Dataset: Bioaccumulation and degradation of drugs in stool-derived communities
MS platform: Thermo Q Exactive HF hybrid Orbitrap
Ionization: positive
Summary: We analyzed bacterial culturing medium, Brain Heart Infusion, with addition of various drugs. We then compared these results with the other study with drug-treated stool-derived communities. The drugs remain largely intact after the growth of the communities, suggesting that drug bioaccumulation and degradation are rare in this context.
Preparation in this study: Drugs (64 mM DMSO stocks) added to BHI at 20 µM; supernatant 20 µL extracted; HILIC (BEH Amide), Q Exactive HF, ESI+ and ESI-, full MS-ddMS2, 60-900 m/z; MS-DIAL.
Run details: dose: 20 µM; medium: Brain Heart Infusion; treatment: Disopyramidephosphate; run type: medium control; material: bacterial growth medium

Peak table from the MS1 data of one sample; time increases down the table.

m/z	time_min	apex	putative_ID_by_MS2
80.025	0.61	1.4e8
80.021	0.61	5.3e7
63.998	0.61	2.9e7
158.035	0.61	1.5e7
120.048	0.61	1.1e7
79.022	0.63	5.4e9
61.011	0.63	2.3e7
123.055	0.64	9.2e7	Nicotinamide, C6H6N2O [M+H]+
183.113	0.64	6.4e6	C9H15N2O2+
79.022	0.65	4.3e9
273.950	0.66	5.9e6
79.022	0.67	3.6e9
110.060	0.68	3.4e7	C6H8NO+
261.123	0.68	2.0e7	cyclo(tyrosyl-prolyl), C14H16N2O3 [M+H]+
218.139	0.68	5.8e6	C10H20NO4+
199.108	0.69	8.3e6
167.082	0.69	5.6e6	C8H11N2O2+
79.022	0.70	2.4e9
126.055	0.70	9.0e6	C6H8NO2+
169.097	0.70	7.0e6	C8H13N2O2+
236.963	0.70	5.4e6
86.060	0.71	1.6e7
80.025	0.71	3.2e7
146.081	0.72	2.2e7
86.060	0.73	3.3e7
79.035	0.73	8.7e6
155.082	0.73	6.7e6
144.982	0.73	6.6e6
80.025	0.74	1.6e7
193.170	0.74	8.5e6	C12H21N2+
182.129	0.78	6.9e6
182.985	0.78	3.0e7
179.154	0.78	1.7e7
314.207	0.78	1.2e7	C15H28N3O4+
140.071	0.78	9.6e6	C7H10NO2+
98.060	0.78	7.1e6
205.170	0.78	5.1e6
110.020	0.79	5.4e6
165.139	0.80	2.0e7	C10H17N2+
213.139	0.80	7.4e6	C14H17N2+
199.123	0.80	6.2e6	C13H15N2+
191.154	0.83	7.2e6	C12H19N2+
340.238	0.84	3.4e9	disopyramide, C21H29N3O [M+H]+
239.118	0.84	7.2e7	C15H15N2O+
85.058	0.84	4.0e7
85.060	0.84	2.6e7
194.096	0.84	1.2e7
195.104	0.84	1.1e7
141.959	0.84	8.1e6
293.113	0.84	6.7e6
338.487	0.84	5.6e6
342.003	0.84	5.5e6
85.309	0.84	8.3e6
79.022	0.86	1.1e8
250.116	0.86	6.2e6
157.097	0.86	5.0e6	C7H13N2O2+
298.097	0.87	7.9e7	5'-methylthioadenosine, C11H15N5O3S [M+H]+
151.123	0.87	2.5e7	C9H15N2+
340.347	0.87	7.1e6
228.134	0.88	5.0e7	C10H18N3O3+
211.108	0.88	1.0e7	C10H15N2O3+
340.118	0.88	5.7e6
340.257	0.90	2.6e7
340.353	0.90	1.0e7
340.200	0.90	6.4e6
340.283	0.90	5.8e6
170.623	0.90	2.6e7
243.134	0.90	8.6e6	C11H19N2O4+
340.207	0.91	7.6e6
340.359	0.91	7.2e6
341.251	0.91	6.3e6
132.102	0.93	1.1e7	C6H14NO2+
79.022	0.94	9.6e7
185.107	0.94	7.0e6	C12H13N2+
262.119	0.94	5.8e6	C13H16N3O3+
186.076	0.94	5.8e6	C8H12NO4+
61.040	0.94	5.0e6
220.118	0.96	6.3e7	pantothenic acid, C9H17NO5 [M+H]+
124.087	0.96	7.3e6	C6H10N3+
183.092	0.96	6.8e6
242.100	0.96	6.4e6
86.097	0.98	5.1e6
79.022	0.99	7.9e7
225.123	0.99	1.3e7	C11H17N2O3+
79.022	1.00	7.6e7
242.150	1.00	7.2e7
199.108	1.00	3.8e7	C9H15N2O3+
132.102	1.00	2.1e7	C6H14NO2+
264.132	1.00	1.2e7
255.006	1.00	5.4e6
175.108	1.00	1.1e7
124.087	1.01	6.4e6	C6H10N3+
411.260	1.02	2.1e7	C20H35N4O5+
330.203	1.02	1.1e7	C15H28N3O5+
86.097	1.02	5.9e6
276.134	1.03	6.9e6	C14H18N3O3+
185.092	1.03	1.2e7	C8H13N2O3+
427.255	1.04	7.8e6	C20H35N4O6+
124.087	1.04	6.9e6	C6H10N3+
124.040	1.05	3.4e7	C6H6NO2+
214.119	1.05	1.3e7	C9H16N3O3+
102.128	1.07	1.1e7	C6H16N+
227.103	1.08	3.8e7
209.092	1.08	7.5e6	C10H13N2O3+
140.082	1.09	8.0e6	C6H10N3O+
150.078	1.09	6.4e6
195.149	1.10	5.2e6	C11H19N2O+
212.103	1.14	6.4e7	C9H14N3O3+
195.077	1.14	2.4e7	C9H11N2O3+
170.081	1.14	2.3e7	C8H12NO3+
178.134	1.14	1.1e7	C10H16N3+
171.076	1.14	6.3e6
79.022	1.15	5.2e7
132.102	1.15	1.1e7	C6H14NO2+
124.087	1.15	7.9e6	C6H10N3+
226.119	1.16	1.7e7	C10H16N3O3+
184.108	1.17	1.1e7	C8H14N3O2+
181.097	1.17	7.6e6	C9H13N2O2+
246.099	1.18	5.6e6
88.112	1.18	6.0e6	C5H14N+
245.096	1.20	5.5e7	C10H17N2O3S+
124.087	1.20	8.4e6	C6H10N3+
290.153	1.20	6.0e6	C12H24N3O3S+
79.022	1.21	5.0e7
137.107	1.22	4.0e7	C8H13N2+
124.087	1.22	1.0e7	C6H10N3+
149.107	1.22	9.9e6	C9H13N2+
132.102	1.22	1.0e7	C6H14NO2+
88.113	1.22	7.5e6
276.134	1.25	4.3e7	C14H18N3O3+
228.134	1.26	8.4e6	C10H18N3O3+
259.108	1.26	5.4e6
86.060	1.27	1.0e7
147.076	1.27	1.0e7
206.102	1.29	1.5e7	C8H16NO5+
342.203	1.31	5.1e6	C16H28N3O5+
79.022	1.32	4.2e7
124.087	1.33	9.6e6
102.128	1.33	7.4e6	C6H16N+
183.113	1.33	7.3e6
79.022	1.35	4.1e7
158.081	1.35	1.1e7	C7H12NO3+
123.092	1.36	3.4e7	C7H11N2+
167.118	1.36	6.2e6	C9H15N2O+
118.086	1.37	7.5e6
135.092	1.38	7.5e6
427.255	1.38	5.8e6	C20H35N4O6+
158.081	1.40	2.4e7	C7H12NO3+
227.103	1.40	2.3e7
88.112	1.42	5.0e6	C5H14N+
79.022	1.42	3.2e7
234.085	1.42	5.1e6	C9H13N3NaO3+
158.081	1.44	2.8e7	C7H12NO3+
212.103	1.44	6.2e7	C9H14N3O3+
124.087	1.48	1.1e7	C6H10N3+
88.112	1.48	1.1e7	C5H14N+
132.102	1.51	1.1e7	C6H14NO2+
198.185	1.51	8.0e6	C12H24NO+
184.064	1.53	3.2e7	C5H14NO4S+
245.096	1.55	3.2e7	C10H17N2O3S+
88.112	1.55	1.3e7	C5H14N+
124.087	1.55	1.2e7	C6H10N3+
226.119	1.56	1.4e7	C10H16N3O3+
109.076	1.59	2.0e7	C6H9N2+
328.187	1.60	9.8e6	C15H26N3O5+
137.065	1.61	1.8e7
136.062	1.63	3.8e8	C5H6N5+
378.188	1.63	1.1e7
485.261	1.63	9.2e6
153.102	1.63	6.9e6	C8H13N2O+
243.134	1.63	6.1e7
79.022	1.63	3.6e7
137.059	1.63	7.0e6
105.070	1.65	3.0e7	C8H9+
122.097	1.65	2.4e7	C8H12N+
194.165	1.65	7.5e6	C11H20N3+
219.080	1.68	1.5e7	C8H15N2O3S+
272.100	1.68	1.3e7
159.028	1.68	5.3e6
102.128	1.68	1.3e7	C6H16N+
74.097	1.68	6.0e6
137.046	1.69	1.9e8
60.045	1.70	5.6e6
404.143	1.71	3.3e7
164.082	1.71	2.7e7	C8H10N3O+
206.102	1.71	1.1e7	C8H16NO5+
268.104	1.72	5.5e8
200.103	1.72	9.6e6	C8H14N3O3+
183.076	1.72	6.9e6
67.025	1.72	6.3e6
269.101	1.72	5.2e6
250.105	1.72	9.6e6
114.061	1.73	6.0e6
102.128	1.73	1.6e7	C6H16N+
223.144	1.73	5.2e6	C12H19N2O2+
95.061	1.75	1.6e7
114.066	1.75	1.3e9	C4H8N3O+
227.125	1.75	2.9e8	C8H15N6O2+
115.070	1.75	5.8e7
381.163	1.75	5.5e6
